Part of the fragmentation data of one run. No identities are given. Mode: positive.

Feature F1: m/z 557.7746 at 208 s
VS, > 60 %: 527.7599	557.7756. S, 25–60 %: 457.2068	528.2694	528.7784. M, 5–25 %: 163.1112	181.0515	390.1989	444.1894	452.1350	474.3699	519.2605	519.7678	527.6615	529.2661	548.7680	549.2867	552.6351.

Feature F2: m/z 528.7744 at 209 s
VS, > 60 %: 528.7725. W, ≤ 5 %: 114.0903	133.0462	161.1346	304.9817	349.0026	382.7089	383.0197	450.9807	457.1997	457.7074	467.0696	479.1313	501.7325	519.7705	520.2423	520.6682	526.2267.

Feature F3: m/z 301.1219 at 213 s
VS, > 60 %: 230.8779	243.1092	255.1087	284.1132	286.0102	301.1181. S, 25–60 %: 114.0548	161.0946	163.0394	165.1683	184.9557	257.1340	274.8575	279.0858	280.9275	281.1805	285.1045	299.1776.

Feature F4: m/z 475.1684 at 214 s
VS, > 60 %: 299.1387. S, 25–60 %: 475.1686. M, 5–25 %: 130.1298	167.1039	177.1279	181.9749	211.1247	212.0365	225.1033	241.2197	271.0305	271.1515	281.1169	300.1412	344.8634	381.9270	397.0725	427.8073.

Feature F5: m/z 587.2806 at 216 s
VS, > 60 %: 343.1674. M, 5–25 %: 344.1660	587.2823. W, ≤ 5 %: 164.0713	211.1222	265.1344	269.1320	283.1442	465.2289	465.2694	466.2234	467.2309.

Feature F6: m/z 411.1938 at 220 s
VS, > 60 %: 305.1512. S, 25–60 %: 287.1420. M, 5–25 %: 107.0502	187.1233	200.1098	217.1307	238.0157	239.7955	245.1278	258.1298	285.1179	286.1276	302.1124	304.1458	306.1418	377.1471	381.1090	411.1939.

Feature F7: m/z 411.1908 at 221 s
VS, > 60 %: 287.1392	305.1497. S, 25–60 %: 243.1180	285.1248. M, 5–25 %: 145.0261	200.1106	214.1175	242.1192	244.1310	245.1337	258.1355	259.1385	286.1306	288.1415	303.1368	306.1530	368.9836	381.1217.

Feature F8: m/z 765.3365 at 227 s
VS, > 60 %: 763.3250	765.3325. S, 25–60 %: 464.2200. M, 5–25 %: 343.1690	344.1720	403.1926	404.1928	406.2126	462.2038	463.2140	465.2254	466.2392	587.2860	588.2800	589.3022	611.2189	642.2521	762.3218.

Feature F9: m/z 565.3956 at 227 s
VS, > 60 %: 565.3950. M, 5–25 %: 148.0470	163.0351	177.0549	186.1132	194.9994	263.1335	417.1234	445.0277	447.2412	469.0232	470.6852	479.5197	503.0327	503.7310	523.1908	527.1898	549.3594.

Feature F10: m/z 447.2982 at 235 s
VS, > 60 %: 447.2962. M, 5–25 %: 85.0623	103.9761	122.0281	126.8905	141.0170	145.0528	200.1303	271.1127	318.1400	323.8163	372.0313	389.9012	391.1275	397.0865	403.0990	411.2303	425.2539.

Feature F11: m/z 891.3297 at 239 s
VS, > 60 %: 583.2531. S, 25–60 %: 297.1242	584.2619	891.3314. M, 5–25 %: 240.1060	254.2003	346.1056	432.3024	515.0438	538.6306	557.5815	585.2667	634.3892	700.9797	715.3022	751.1086	794.2382	888.6099.

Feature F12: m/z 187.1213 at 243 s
VS, > 60 %: 187.1226. M, 5–25 %: 97.1001	108.9609	118.9627	128.9547	149.1364	161.9134	161.9943	163.0047	163.9414	169.1244	181.9485. W, ≤ 5 %: 109.1018.

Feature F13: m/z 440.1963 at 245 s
VS, > 60 %: 177.0563. S, 25–60 %: 145.0271. M, 5–25 %: 115.0854	178.0605	197.8251	221.1381	271.1235	290.1321	307.0970	308.0396	308.0739	309.0864	325.1146	340.9849	351.0887	392.0818	394.0215	416.1136.

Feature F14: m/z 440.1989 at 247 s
VS, > 60 %: 177.0552. M, 5–25 %: 134.0322	145.0295	146.0303	149.0600	221.1885	228.0676	292.0869	308.0682	319.0569	325.1072	342.6511	351.0876	381.3574	383.0454	383.3016	417.1256	428.9691.

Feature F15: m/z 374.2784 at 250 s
VS, > 60 %: 355.2650. S, 25–60 %: 161.1345	255.1753	356.2721	374.2836. M, 5–25 %: 85.9088	121.1012	133.1027	159.1102	173.1431	179.1396	185.1019	233.1546	247.1710	261.1850	324.2077	334.1836	334.7255.

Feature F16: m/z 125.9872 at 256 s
VS, > 60 %: 84.9596. M, 5–25 %: 90.9459	102.9696	104.0050	108.0434.

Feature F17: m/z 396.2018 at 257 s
VS, > 60 %: 289.1550. S, 25–60 %: 229.1370	290.1561	396.2013. M, 5–25 %: 81.0710	107.0471	134.0598	176.0393	181.1272	188.1100	261.1176	286.1342	288.1486	314.1559	323.8768	394.1912. W, ≤ 5 %: 151.0187	229.1759.

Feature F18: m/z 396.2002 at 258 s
VS, > 60 %: 289.1537. S, 25–60 %: 229.1347. M, 5–25 %: 107.0503	108.0513	134.0599	152.0720	178.0804	181.0869	188.1090	223.1334	230.1422	261.1234	290.1210	290.1574	295.9052	337.0952	394.1934	396.2015.

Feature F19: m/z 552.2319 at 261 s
VS, > 60 %: 529.2157. S, 25–60 %: 413.2349	511.1993	530.2186. M, 5–25 %: 249.0786	335.0503	337.1092	349.0611	349.1650	357.2780	395.2273	396.2345	430.2318	431.2454	449.2594	493.2032	531.2160	532.1989.

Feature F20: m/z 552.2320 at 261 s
VS, > 60 %: 413.2361	529.2164. S, 25–60 %: 395.2277	431.2460	493.1906	511.2029. M, 5–25 %: 161.1328	201.1640	396.2112	414.2395	432.2427	494.2024	495.2109	512.2138	530.2111	531.2119	547.2229. W, ≤ 5 %: 238.8929.

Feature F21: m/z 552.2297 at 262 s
VS, > 60 %: 529.2155. S, 25–60 %: 413.2390	431.2531	493.1938	511.2093. M, 5–25 %: 136.9248	357.2907	363.0791	395.2267	413.1806	414.2361	429.1232	432.2532	494.1973	512.2188	530.2238	531.2098	547.2280.

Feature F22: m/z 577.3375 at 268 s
VS, > 60 %: 577.3350. M, 5–25 %: 83.0869	285.1036	319.1394	337.1045	347.1109	352.8120	384.0937	397.0694	415.0848	431.2780	435.2909	437.0889	449.0967	449.9084	459.0905	470.8500	475.6939.

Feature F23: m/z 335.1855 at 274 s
VS, > 60 %: 152.9981	188.9612	224.1276	224.1996	226.8778	290.1611	300.0214	316.1765	318.6788	335.1823. S, 25–60 %: 242.9721	252.9750	254.8733	264.0761	303.0876	306.2163	309.8952	323.7033.

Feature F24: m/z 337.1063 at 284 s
VS, > 60 %: 337.1038. M, 5–25 %: 99.1177	182.9610	224.9327	244.9345	253.9621	254.0957	267.1703	271.9601	279.1414	295.0061	314.1176	316.1750. W, ≤ 5 %: 140.0710	185.0472	292.9158	303.6873	331.2214.

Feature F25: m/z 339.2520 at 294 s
VS, > 60 %: 339.2539. M, 5–25 %: 337.1060. W, ≤ 5 %: 118.0025	186.0847	194.9436	205.0044	239.0954	249.1432	250.0743	253.1918	276.0799	281.0761	291.6862	294.1397	301.0913	315.1176	321.2068	321.2361.

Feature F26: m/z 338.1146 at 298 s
VS, > 60 %: 338.1135. S, 25–60 %: 135.1180	184.0324	189.0072	224.8985	238.9689	265.1309	288.0050	302.0081	314.1833	324.0433. M, 5–25 %: 84.9580	87.0761	128.0601	146.9939	151.9915	181.0437	206.9203.

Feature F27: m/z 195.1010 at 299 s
VS, > 60 %: 135.0449	167.0698. S, 25–60 %: 149.0617	177.0481. M, 5–25 %: 84.0789	105.0351	107.0523	121.0282	136.0479	136.1155	139.9978	168.0800	170.9697	176.0605	177.0329	188.9648	195.1013.

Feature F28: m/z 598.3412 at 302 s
VS, > 60 %: 208.0632. S, 25–60 %: 190.0501	355.2613. M, 5–25 %: 162.0388	162.0604	188.1043	209.0584	213.1048	226.0717	235.7979	399.8852	437.1998	475.1822	518.4990	562.3323	564.0207	595.3412	598.3437.

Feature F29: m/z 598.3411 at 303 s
VS, > 60 %: 208.0612. S, 25–60 %: 162.0546	355.2676. M, 5–25 %: 146.0624	157.1082	183.1170	185.0562	190.0501	210.0647	243.0101	264.9303	289.0337	311.1447	337.2037	392.8932	423.8537	435.2034	548.9230.

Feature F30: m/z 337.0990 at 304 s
VS, > 60 %: 162.1192	197.0066	210.0890	239.0721	272.2104	311.1473	329.2041	331.9101	335.0786. S, 25–60 %: 102.0526	186.1438	191.0247	235.1745	239.1153	251.9327	288.1053	331.2084	335.2343.

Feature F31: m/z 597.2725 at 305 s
VS, > 60 %: 208.0612. S, 25–60 %: 162.0550	355.2635	597.2720. M, 5–25 %: 190.0536	199.1506	209.0669	297.1279	299.1450	311.1403	324.1481	340.1798	448.1949	505.2581	532.0166	535.6875	552.1068	581.6482.

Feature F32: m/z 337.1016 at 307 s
VS, > 60 %: 105.0628	174.0248	287.1186	300.9359	302.1228	330.1725	330.8391	334.0904	335.2258. S, 25–60 %: 74.9315	107.0837	200.0156	202.1208	281.9798	293.9236	297.1198	331.2192	334.9879.

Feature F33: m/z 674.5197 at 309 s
VS, > 60 %: 83.0411	123.0804	166.0995	260.0139	308.1197	349.2554	362.4150	379.0196	431.2390	434.2948	437.9539	542.1934	551.0016	621.1895	633.0125	646.6916	654.9136	660.6419.

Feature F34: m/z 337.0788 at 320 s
VS, > 60 %: 119.0840	158.9309	289.1104	301.1292. S, 25–60 %: 81.0699	117.9977	147.0549	153.0716	168.0043	171.1219	233.1884	242.0780	278.0489	280.1759	294.1508	313.2025	319.1526	335.2338.

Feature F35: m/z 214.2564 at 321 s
VS, > 60 %: 214.2533. M, 5–25 %: 99.1199	112.0366	132.8906	142.1092	143.9975	151.9815	153.1288	162.9937	172.9587.

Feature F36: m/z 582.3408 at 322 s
VS, > 60 %: 192.0677. S, 25–60 %: 355.2664. M, 5–25 %: 101.0651	146.0660	189.0099	193.0722	237.0558	268.1511	352.0181	355.0859	485.9884	486.5384	532.0099	534.4631	541.9927	546.3104	547.5582	565.1068.

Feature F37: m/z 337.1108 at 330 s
VS, > 60 %: 337.1064. M, 5–25 %: 85.0964	163.0063	186.0715	212.2510	224.9594	267.9315	295.1080	302.1349	331.1304	335.2153. W, ≤ 5 %: 154.9316	196.0128	226.9564	268.8564	279.2309	331.9652	335.1674.

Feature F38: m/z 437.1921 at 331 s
VS, > 60 %: 437.1927. M, 5–25 %: 83.0870	97.1013	109.1018	168.9785	183.1150	199.1186	224.9449	248.9584	299.2617	313.9366	338.2119	357.6511	368.8365	384.8912	389.3370	391.0429	399.0596.

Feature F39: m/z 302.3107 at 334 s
VS, > 60 %: 282.2794. S, 25–60 %: 283.2858	284.2990. M, 5–25 %: 76.0372	82.0617	133.0280	149.0252	154.0082	214.9889	240.2759	252.2686	267.0924	269.8293	279.9728	281.9540	285.2975	285.9680	300.2859.

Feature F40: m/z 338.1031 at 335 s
VS, > 60 %: 184.0608	255.0809	290.1625	317.1966	320.2240	323.2106. S, 25–60 %: 165.0586	227.1405	244.8711	249.8971	272.7269	275.1628.

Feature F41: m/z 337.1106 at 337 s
VS, > 60 %: 337.1057. M, 5–25 %: 112.0824	197.0166	230.2029	250.9310	267.0568	277.1166	323.2100	331.2167	335.1986. W, ≤ 5 %: 115.9601	129.1004	245.0566	266.0243	272.9699	275.1169	291.1296	308.9018.

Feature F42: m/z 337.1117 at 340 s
VS, > 60 %: 113.9681	132.9576	167.0094	315.0438	331.2302. S, 25–60 %: 99.9874	135.1176	197.1275	200.0160	277.2147	283.0591	285.0985	288.1244	308.1066	308.9111	335.1397.

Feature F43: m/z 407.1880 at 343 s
VS, > 60 %: 407.1888. M, 5–25 %: 83.0864	85.1006	194.9575	235.2460	264.2694	276.2817	282.2557	290.1482	299.1205	313.1455	338.2058	366.2470	367.0497	382.1291	385.7685	387.9177	390.2675.

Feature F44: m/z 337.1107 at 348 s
VS, > 60 %: 337.1073. M, 5–25 %: 83.0073	112.9637	126.0348	187.1159	240.9519	269.0883	270.0259	292.0909	295.2048	316.1157	317.2393	320.3244	326.9042	328.9257	330.9583	335.1829	335.3004.

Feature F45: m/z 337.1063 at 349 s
VS, > 60 %: 337.1051. M, 5–25 %: 79.0542	86.0964	139.1536	165.0960	172.9436	197.0129	201.0568	218.0298	221.1537	242.1316	263.0800	267.2692	269.9574	277.9632	289.2142	331.2114	332.0154.

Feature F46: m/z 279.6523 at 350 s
VS, > 60 %: 118.9257	125.0929	137.1276	140.8875	177.1726	182.9270	198.9656	201.0074	216.9879. S, 25–60 %: 134.1091	157.0213	167.0506	185.0729	228.9483	228.9785	257.0080	258.0113	271.1234.

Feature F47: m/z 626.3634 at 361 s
VS, > 60 %: 623.0309. S, 25–60 %: 624.0290. M, 5–25 %: 245.9387	246.9203	269.9404	313.2216	331.9648	339.2847	360.9991	394.9797	413.9794	414.9747	415.9844	572.3486	573.3492	606.6398	622.0285	622.9777.

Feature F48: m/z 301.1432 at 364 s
VS, > 60 %: 301.1446. M, 5–25 %: 88.0387	91.0519	151.0727	153.0255	204.9780	220.9998	233.1934	237.2257	242.2864	258.9942	292.1395	297.1141. W, ≤ 5 %: 80.9479	169.1160	256.8908.

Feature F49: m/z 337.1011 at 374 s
VS, > 60 %: 134.0131	159.0059	188.9213	216.1558	222.0908	313.2098	313.9895. S, 25–60 %: 96.0457	105.0336	169.1630	179.9868	209.0020	247.1215	259.2065	308.8963	311.6693	335.2372.

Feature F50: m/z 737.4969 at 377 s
VS, > 60 %: 737.5044. S, 25–60 %: 735.4559. M, 5–25 %: 109.1062	173.1171	184.0654	203.0255	266.2933	267.9195	284.1603	290.1729	453.3570	531.5944	601.8949	612.8909	656.4793	681.2424	712.6719	718.5264.

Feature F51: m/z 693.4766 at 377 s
VS, > 60 %: 693.4791. M, 5–25 %: 199.0794	550.5199	632.6893	690.5306	691.4666	691.5542. W, ≤ 5 %: 117.0591	129.0552	250.9524	332.9637	360.1269	406.8804	452.2871	469.5500	510.2975	552.5306	691.8317.

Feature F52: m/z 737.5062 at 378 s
VS, > 60 %: 737.5099. S, 25–60 %: 735.4544. M, 5–25 %: 243.2855	295.1151	301.1559	336.2799	339.2146	355.2138	357.2303	365.1655	381.1815	433.2558	466.9184	522.3586	629.2766	634.4495	674.0129	689.0044.

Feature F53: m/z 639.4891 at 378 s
VS, > 60 %: 339.2227	357.2331	639.4955. S, 25–60 %: 340.2286	358.2383. M, 5–25 %: 306.2657	321.2124	337.2356	339.1747	359.2430	375.2504	376.2468	377.2353. W, ≤ 5 %: 263.1616	321.1597	337.1361	339.1243	339.2714.

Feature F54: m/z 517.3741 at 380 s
VS, > 60 %: 517.3740. M, 5–25 %: 104.1050	184.0741	459.2655. W, ≤ 5 %: 105.1111	125.0031	157.0095	158.9217	253.0302	258.1072	320.1164	349.1864	357.2743	392.9987	443.4997	493.9840	506.5253	514.0609.

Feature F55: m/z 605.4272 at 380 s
VS, > 60 %: 605.4266. W, ≤ 5 %: 180.9534	184.0720	260.9293	287.1302	311.1083	321.9821	357.2549	360.2291	437.2189	440.1386	495.2326	504.2884	508.0213	509.7084	562.6277	571.2627	602.2696.

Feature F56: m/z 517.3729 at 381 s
VS, > 60 %: 517.3726. S, 25–60 %: 184.0738. W, ≤ 5 %: 104.1085	124.9997	166.0637	192.9393	201.1378	231.0295	265.1870	282.2493	307.9638	319.3800	375.2431	414.9777	459.2655	460.2531	465.8212	495.0269.

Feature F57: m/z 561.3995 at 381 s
VS, > 60 %: 561.3987. M, 5–25 %: 209.0081	270.0005	335.1658	373.1153	417.0817	429.1816	439.0460	454.1371	463.2150	478.8464	559.4922. W, ≤ 5 %: 109.1025	138.9119	278.8979	447.0668	492.9196	541.0312.

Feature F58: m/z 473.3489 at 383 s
VS, > 60 %: 473.3466. M, 5–25 %: 99.0830	117.0923	119.0871	165.0933	199.0064	208.0471	245.0687	311.1916	352.1896	365.1168	366.1152	369.8759	372.8451	376.2549	381.2744	393.3336	470.9539.

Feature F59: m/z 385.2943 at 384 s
VS, > 60 %: 385.2927. M, 5–25 %: 84.0814	85.0980	102.0564	111.1073	116.9232	143.0149	200.0975	297.0961	297.2401	327.0655	334.0682	339.2319	340.2226	343.1062	357.2253	358.8943	383.3318.

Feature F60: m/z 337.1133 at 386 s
VS, > 60 %: 225.0857	278.8801. S, 25–60 %: 109.0254	111.9675	198.9677	227.0811	247.0131	269.9863	277.2837	291.2028	309.0285	314.9510	324.0579	334.9927	335.2259.

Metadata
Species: Homo sapiens
MS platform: impact
Material: feces
Extract: ethanol-water (9:1)
Method: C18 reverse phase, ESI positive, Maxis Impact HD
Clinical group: healthy
Time: day 6
Data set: Malawi Legume Study
Accession: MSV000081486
